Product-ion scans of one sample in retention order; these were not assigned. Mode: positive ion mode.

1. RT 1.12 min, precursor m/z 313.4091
123.088 | 888 / 137.154 | 161 / 165.116 | 249 / 172.065 | 404 / 173.142 | 343 / 215.211 | 470 / 216.240 | 379 / 220.147 | 209 / 221.056 | 216 / 227.991 | 207 / 239.178 | 193 / 257.279 | 436 / 269.177 | 359 / 278.084 | 217 / 293.930 | 182 / 297.072 | 1000 / 308.150 | 561 / 311.895 | 165

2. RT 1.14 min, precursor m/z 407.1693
124.995 | 278 / 133.132 | 835 / 135.084 | 412 / 176.804 | 310 / 184.115 | 306 / 195.072 | 250 / 256.998 | 519 / 301.058 | 1000 / 319.115 | 263 / 334.336 | 442 / 346.113 | 258 / 357.022 | 323 / 363.066 | 259 / 379.210 | 375 / 389.085 | 283 / 397.038 | 674 / 398.367 | 246 / 402.398 | 340

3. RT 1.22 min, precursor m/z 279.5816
111.150 | 306 / 125.002 | 213 / 131.026 | 436 / 135.147 | 269 / 149.034 | 259 / 155.085 | 198 / 176.998 | 404 / 190.979 | 735 / 194.959 | 194 / 201.053 | 285 / 208.058 | 1000 / 209.062 | 243 / 216.053 | 195 / 233.046 | 256 / 243.099 | 271 / 257.085 | 194 / 261.165 | 709 / 263.156 | 784

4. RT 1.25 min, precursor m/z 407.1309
125.020 | 389 / 132.993 | 1000 / 169.071 | 757 / 177.042 | 392 / 203.053 | 333 / 278.084 | 330 / 298.959 | 337 / 301.062 | 489 / 319.204 | 622 / 338.338 | 483 / 345.048 | 698 / 362.994 | 458 / 370.834 | 339 / 386.117 | 328 / 388.867 | 445 / 389.013 | 371 / 389.252 | 308 / 396.814 | 348

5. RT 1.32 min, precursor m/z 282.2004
107.112 | 93 / 109.117 | 186 / 121.119 | 103 / 128.037 | 96 / 135.054 | 275 / 149.034 | 212 / 151.113 | 100 / 163.121 | 167 / 167.084 | 141 / 177.091 | 268 / 205.138 | 129 / 227.238 | 102 / 245.081 | 396 / 247.228 | 1000 / 248.257 | 197 / 263.175 | 400 / 264.118 | 223 / 265.168 | 781

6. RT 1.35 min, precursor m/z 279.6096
123.030 | 320 / 135.023 | 280 / 159.071 | 220 / 165.059 | 258 / 177.230 | 277 / 179.147 | 571 / 181.043 | 308 / 185.960 | 268 / 187.142 | 241 / 208.118 | 1000 / 208.839 | 317 / 209.065 | 259 / 233.028 | 275 / 236.014 | 253 / 242.236 | 215 / 243.026 | 312 / 260.998 | 748 / 263.127 | 221

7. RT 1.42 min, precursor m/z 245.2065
128.115 | 122 / 145.142 | 92 / 157.008 | 129 / 160.056 | 126 / 173.049 | 228 / 183.056 | 206 / 185.074 | 385 / 186.147 | 251 / 187.145 | 132 / 189.115 | 99 / 196.866 | 160 / 198.004 | 135 / 199.119 | 1000 / 209.045 | 227 / 217.119 | 559 / 225.076 | 109 / 225.975 | 118 / 227.093 | 443

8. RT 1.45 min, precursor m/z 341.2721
109.146 | 771 / 111.140 | 328 / 135.081 | 1000 / 205.209 | 391 / 229.022 | 497 / 265.224 | 320 / 282.326 | 517 / 283.022 | 617 / 296.959 | 404 / 299.739 | 428 / 300.896 | 393 / 305.179 | 387 / 306.116 | 425 / 312.121 | 544 / 322.044 | 417 / 323.176 | 481 / 323.873 | 806 / 325.084 | 594

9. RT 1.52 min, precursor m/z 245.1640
120.061 | 970 / 129.116 | 176 / 134.928 | 166 / 143.028 | 401 / 160.928 | 239 / 161.154 | 186 / 164.959 | 228 / 179.084 | 141 / 183.084 | 440 / 186.115 | 226 / 199.057 | 1000 / 201.238 | 147 / 202.944 | 151 / 208.992 | 338 / 215.053 | 145 / 217.058 | 772 / 225.090 | 182 / 227.024 | 624

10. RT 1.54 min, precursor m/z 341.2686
119.084 | 429 / 123.115 | 532 / 171.085 | 383 / 229.012 | 468 / 245.836 | 499 / 247.147 | 512 / 260.740 | 526 / 265.215 | 425 / 266.027 | 414 / 282.187 | 534 / 285.084 | 1000 / 294.209 | 559 / 295.272 | 487 / 299.709 | 444 / 311.772 | 707 / 319.895 | 488 / 322.186 | 996 / 325.036 | 739

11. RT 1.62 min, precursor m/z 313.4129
109.070 | 470 / 135.178 | 540 / 172.120 | 614 / 227.024 | 305 / 228.053 | 502 / 239.044 | 398 / 244.962 | 373 / 263.714 | 492 / 266.010 | 330 / 267.043 | 373 / 267.880 | 367 / 270.334 | 372 / 283.991 | 415 / 291.868 | 324 / 294.273 | 1000 / 295.069 | 708 / 296.163 | 502 / 309.898 | 343

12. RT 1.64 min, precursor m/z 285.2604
112.036 | 97 / 133.073 | 832 / 134.888 | 72 / 136.136 | 116 / 149.030 | 71 / 152.169 | 87 / 177.065 | 1000 / 178.110 | 203 / 195.101 | 212 / 205.022 | 100 / 225.147 | 87 / 227.266 | 93 / 239.009 | 133 / 248.206 | 336 / 256.915 | 75 / 265.223 | 196 / 266.247 | 398 / 267.091 | 84

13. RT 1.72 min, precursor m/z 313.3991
109.048 | 1000 / 116.147 | 370 / 123.091 | 938 / 135.076 | 265 / 195.084 | 259 / 257.253 | 367 / 266.241 | 256 / 270.053 | 322 / 275.835 | 371 / 279.085 | 296 / 284.897 | 270 / 285.091 | 250 / 291.306 | 257 / 293.221 | 343 / 294.151 | 427 / 295.204 | 300 / 297.896 | 402 / 311.192 | 496

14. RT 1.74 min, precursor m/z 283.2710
121.042 | 156 / 132.834 | 110 / 133.091 | 292 / 134.036 | 104 / 135.142 | 103 / 149.029 | 101 / 163.109 | 114 / 164.178 | 148 / 177.058 | 459 / 178.048 | 118 / 195.142 | 277 / 226.195 | 108 / 239.155 | 135 / 247.222 | 1000 / 248.197 | 224 / 263.138 | 235 / 265.196 | 758 / 266.195 | 201

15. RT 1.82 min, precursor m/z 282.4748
111.083 | 148 / 133.067 | 671 / 135.162 | 201 / 137.039 | 85 / 149.100 | 278 / 151.093 | 151 / 163.076 | 231 / 165.144 | 100 / 177.050 | 322 / 181.116 | 104 / 191.131 | 93 / 199.221 | 86 / 222.936 | 92 / 239.133 | 135 / 245.036 | 124 / 247.211 | 1000 / 263.191 | 231 / 265.196 | 325

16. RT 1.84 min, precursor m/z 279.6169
121.116 | 240 / 135.108 | 226 / 137.109 | 424 / 148.977 | 361 / 169.022 | 229 / 172.897 | 311 / 181.075 | 772 / 191.054 | 243 / 201.022 | 316 / 208.181 | 974 / 209.040 | 308 / 232.117 | 294 / 233.837 | 248 / 251.022 | 239 / 257.991 | 398 / 259.945 | 271 / 261.047 | 1000 / 263.105 | 447

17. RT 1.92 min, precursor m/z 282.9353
126.004 | 175 / 128.071 | 110 / 133.089 | 381 / 135.125 | 161 / 149.091 | 196 / 156.077 | 255 / 170.186 | 117 / 177.035 | 379 / 179.022 | 107 / 194.994 | 197 / 212.981 | 130 / 227.176 | 190 / 239.111 | 170 / 245.120 | 353 / 247.189 | 1000 / 248.240 | 170 / 263.190 | 256 / 265.166 | 923

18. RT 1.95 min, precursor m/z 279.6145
121.093 | 865 / 135.086 | 571 / 166.084 | 294 / 173.078 | 418 / 182.991 | 256 / 191.042 | 846 / 207.996 | 1000 / 208.146 | 278 / 209.085 | 413 / 222.085 | 219 / 234.001 | 364 / 235.109 | 401 / 243.109 | 523 / 244.084 | 235 / 245.205 | 624 / 261.019 | 745 / 262.014 | 411 / 263.288 | 429

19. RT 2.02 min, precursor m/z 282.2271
125.092 | 96 / 127.116 | 92 / 135.103 | 195 / 139.027 | 99 / 149.151 | 140 / 153.091 | 96 / 163.017 | 202 / 165.054 | 138 / 177.096 | 162 / 191.124 | 251 / 219.151 | 86 / 221.137 | 110 / 245.208 | 137 / 247.189 | 1000 / 263.110 | 210 / 264.187 | 168 / 265.178 | 386 / 266.216 | 154

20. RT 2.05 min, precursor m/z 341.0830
111.098 | 591 / 123.060 | 442 / 164.993 | 418 / 178.928 | 368 / 195.119 | 403 / 196.147 | 568 / 227.022 | 394 / 247.195 | 458 / 265.240 | 373 / 267.054 | 625 / 285.783 | 479 / 304.248 | 491 / 312.988 | 374 / 321.161 | 1000 / 322.091 | 933 / 322.945 | 353 / 324.056 | 716 / 335.899 | 390

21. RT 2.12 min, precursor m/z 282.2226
105.084 | 88 / 108.977 | 97 / 121.118 | 100 / 125.145 | 73 / 132.977 | 126 / 149.093 | 162 / 163.143 | 251 / 167.990 | 92 / 177.053 | 146 / 245.014 | 108 / 245.245 | 166 / 247.144 | 926 / 262.850 | 140 / 263.195 | 236 / 264.142 | 139 / 264.310 | 129 / 265.175 | 1000 / 266.175 | 82

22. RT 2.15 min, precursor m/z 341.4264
109.061 | 498 / 133.022 | 248 / 136.867 | 314 / 149.130 | 1000 / 179.147 | 372 / 201.225 | 255 / 234.147 | 260 / 248.147 | 315 / 266.117 | 221 / 282.083 | 561 / 312.147 | 318 / 313.007 | 386 / 314.681 | 398 / 314.994 | 381 / 317.948 | 291 / 318.186 | 243 / 321.328 | 250 / 326.897 | 287

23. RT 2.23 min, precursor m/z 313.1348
123.046 | 228 / 131.053 | 269 / 151.086 | 211 / 172.115 | 237 / 191.002 | 214 / 211.101 | 223 / 255.210 | 227 / 256.897 | 296 / 257.190 | 1000 / 265.066 | 418 / 278.209 | 233 / 278.947 | 327 / 293.261 | 456 / 293.864 | 410 / 294.056 | 201 / 295.188 | 726 / 295.927 | 272 / 297.019 | 957

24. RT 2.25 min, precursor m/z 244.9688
119.990 | 527 / 128.991 | 172 / 131.031 | 200 / 157.178 | 207 / 161.147 | 106 / 171.959 | 111 / 172.904 | 326 / 183.068 | 529 / 185.100 | 491 / 186.084 | 136 / 187.125 | 198 / 191.116 | 151 / 197.052 | 263 / 199.167 | 1000 / 202.772 | 104 / 213.834 | 104 / 217.078 | 194 / 227.060 | 283

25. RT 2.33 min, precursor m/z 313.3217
109.028 | 564 / 137.022 | 431 / 138.115 | 328 / 151.194 | 738 / 159.137 | 913 / 172.166 | 956 / 175.146 | 562 / 177.081 | 496 / 186.990 | 387 / 228.116 | 371 / 231.803 | 459 / 239.177 | 415 / 240.084 | 362 / 257.237 | 1000 / 266.210 | 747 / 294.950 | 558 / 297.037 | 501 / 299.928 | 639

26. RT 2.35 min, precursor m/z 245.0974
119.112 | 389 / 120.094 | 290 / 136.866 | 255 / 143.130 | 187 / 167.053 | 165 / 173.075 | 191 / 180.915 | 268 / 183.066 | 341 / 185.055 | 841 / 186.030 | 210 / 199.072 | 651 / 201.175 | 286 / 203.083 | 305 / 215.100 | 558 / 217.108 | 1000 / 227.082 | 494 / 227.276 | 262 / 228.177 | 277

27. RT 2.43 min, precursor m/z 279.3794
121.088 | 483 / 143.084 | 241 / 149.023 | 227 / 149.897 | 230 / 178.068 | 223 / 195.094 | 564 / 204.084 | 258 / 204.775 | 372 / 207.022 | 363 / 208.076 | 905 / 209.029 | 278 / 210.094 | 315 / 215.058 | 381 / 243.083 | 833 / 260.086 | 516 / 261.026 | 1000 / 261.993 | 292 / 263.249 | 655

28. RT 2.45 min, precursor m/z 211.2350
149.116 | 512 / 155.084 | 503 / 181.020 | 341 / 183.108 | 955 / 191.866 | 1000 / 192.927 | 318 / 193.125 | 17

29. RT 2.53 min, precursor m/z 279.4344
109.024 | 232 / 111.147 | 191 / 121.118 | 456 / 139.022 | 188 / 174.053 | 217 / 187.120 | 182 / 208.111 | 360 / 209.028 | 233 / 223.053 | 326 / 233.102 | 392 / 245.084 | 167 / 248.119 | 225 / 249.896 | 261 / 250.090 | 207 / 254.845 | 283 / 257.192 | 248 / 260.206 | 432 / 261.114 | 1000

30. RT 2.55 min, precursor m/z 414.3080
202.209 | 130 / 220.068 | 1000 / 220.994 | 144 / 264.082 | 615 / 270.241 | 118 / 270.919 | 173 / 332.741 | 158 / 336.053 | 154 / 352.246 | 411 / 369.166 | 189 / 372.116 | 194 / 372.371 | 137 / 384.899 | 119 / 387.793 | 176 / 390.112 | 391 / 397.003 | 166 / 398.181 | 120 / 402.678 | 122

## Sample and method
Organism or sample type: Fungi
Acquired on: amaZon X
Preparation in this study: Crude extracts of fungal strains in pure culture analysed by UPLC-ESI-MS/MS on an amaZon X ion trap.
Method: UPLC-ESI-MS/MS, amaZon X
Material: crude extract of pure fungal culture
Setting: root endosphere isolate
Dataset: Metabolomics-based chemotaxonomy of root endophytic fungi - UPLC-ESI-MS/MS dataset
